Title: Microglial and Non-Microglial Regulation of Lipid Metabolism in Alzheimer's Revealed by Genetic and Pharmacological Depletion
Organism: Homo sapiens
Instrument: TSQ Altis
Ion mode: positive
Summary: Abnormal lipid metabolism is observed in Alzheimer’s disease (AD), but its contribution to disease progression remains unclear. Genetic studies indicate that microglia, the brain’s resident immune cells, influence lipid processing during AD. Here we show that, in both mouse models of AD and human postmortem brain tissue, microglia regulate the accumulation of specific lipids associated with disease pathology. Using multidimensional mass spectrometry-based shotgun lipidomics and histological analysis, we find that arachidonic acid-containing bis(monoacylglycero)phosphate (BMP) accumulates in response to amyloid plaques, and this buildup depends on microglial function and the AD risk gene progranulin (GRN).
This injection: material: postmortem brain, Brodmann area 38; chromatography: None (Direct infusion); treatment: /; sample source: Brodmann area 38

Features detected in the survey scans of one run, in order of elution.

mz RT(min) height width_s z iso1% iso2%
910.7 0.38 3.3e5 24 - - -
904.1 0.38 3.2e5 18 1 88 -
591.9 0.40 4.2e5 6 - - -
986.7 0.40 4.1e5 306 - - -
872.0 0.40 3.9e5 26 - - -
972.7 0.40 3.6e5 14 - - -
940.4 0.40 3.5e5 13 - - -
981.4 0.40 3.3e5 17 - - -
563.8 0.40 3.3e5 15 - - -
977.7 0.40 3.2e5 21 - - -
851.1 0.42 4.1e5 7 - - -
838.2 0.42 3.0e5 10 - - -
995.4 0.42 2.7e5 12 - - -
898.1 0.43 3.7e5 7 - - -
964.4 0.43 3.5e5 9 - - -
893.2 0.43 3.4e5 8 - - -
505.0 0.43 2.4e5 6 - - -
836.1 0.45 4.3e5 13 - - -
606.8 0.45 4.3e5 6 - - -
778.9 0.45 4.1e5 6 - - -
972.2 0.45 3.5e5 14 - - -
559.9 0.45 3.3e5 10 - - -
949.3 0.45 2.1e5 8 - - -
671.9 0.47 4.8e5 11 - - -
602.4 0.47 4.5e5 17 - - -
996.3 0.47 3.6e5 10 - - -
881.7 0.47 3.2e5 16 - - -
875.2 0.47 3.2e5 8 - - -
895.1 0.47 3.0e5 10 - - -
847.3 0.47 3.0e5 7 - - -
889.0 0.47 3.0e5 11 - - -
504.1 0.47 2.0e5 8 - - -
890.1 0.48 4.5e5 7 - - -
888.5 0.48 3.6e5 30 - - -
918.6 0.48 3.6e5 288 - - -
883.0 0.48 3.5e5 14 - - -
957.6 0.48 3.5e5 20 - - -
869.4 0.48 3.3e5 8 - - -
956.2 0.48 3.2e5 20 - - -
984.9 0.48 3.2e5 36 - - -
